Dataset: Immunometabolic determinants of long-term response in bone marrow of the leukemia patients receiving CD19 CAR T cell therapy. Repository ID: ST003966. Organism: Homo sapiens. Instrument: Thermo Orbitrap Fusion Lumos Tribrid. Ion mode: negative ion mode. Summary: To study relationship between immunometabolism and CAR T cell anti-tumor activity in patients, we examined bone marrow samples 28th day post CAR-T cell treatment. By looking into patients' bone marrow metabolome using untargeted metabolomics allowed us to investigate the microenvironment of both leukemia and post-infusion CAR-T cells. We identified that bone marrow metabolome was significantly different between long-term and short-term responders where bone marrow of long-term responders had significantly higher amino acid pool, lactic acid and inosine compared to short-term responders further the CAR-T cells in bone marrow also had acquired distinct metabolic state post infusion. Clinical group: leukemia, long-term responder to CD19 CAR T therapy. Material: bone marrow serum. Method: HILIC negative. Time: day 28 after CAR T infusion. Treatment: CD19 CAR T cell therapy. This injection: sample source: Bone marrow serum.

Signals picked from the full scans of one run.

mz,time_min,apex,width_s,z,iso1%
186.056,5.57,1.5e5,7,1,18
502.294,5.58,3.6e5,2,1,20
449.255,5.58,3.1e5,2,-,-
467.156,5.59,9.5e4,2,-,-
583.257,5.61,1.7e5,4,1,36
225.096,5.61,8.4e4,6,-,-
165.092,5.61,8.3e4,8,-,-
474.263,5.62,1.0e5,2,-,-
226.979,5.62,9.1e4,20,-,-
485.101,5.63,7.1e5,2,1,26
295.112,5.63,9.5e5,3,2,32
450.263,5.63,1.4e5,3,-,-
320.114,5.63,8.1e4,7,-,-
306.103,5.64,1.1e5,4,2,23
305.056,5.65,1.2e5,8,-,-
305.013,5.65,1.2e5,20,-,-
160.999,5.65,1.0e5,10,-,-
116.932,5.65,7.0e4,9,-,-
216.034,5.66,7.0e5,5,1,8
215.073,5.66,6.3e5,6,1,10
457.237,5.66,3.0e5,3,1,28
188.018,5.66,1.7e5,9,-,-
214.077,5.66,1.6e5,6,-,-
349.082,5.66,1.3e5,6,-,-
355.099,5.66,1.0e5,6,-,-
245.043,5.66,9.5e4,6,-,-
216.854,5.66,7.1e4,11,-,-
469.172,5.67,2.7e5,3,1,23
270.005,5.67,1.0e5,10,-,-
239.015,5.67,8.2e4,10,-,-
295.067,5.67,7.5e4,17,-,-
367.140,5.68,4.2e5,2,-,-
469.081,5.68,3.1e5,2,-,-
495.185,5.68,2.6e5,2,-,-
570.342,5.68,2.5e5,4,1,33
432.151,5.68,2.5e5,2,-,-
391.138,5.68,2.4e5,3,1,13
454.133,5.68,1.3e5,2,-,-
193.123,5.68,1.3e5,2,-,-
427.114,5.68,8.7e4,3,-,-
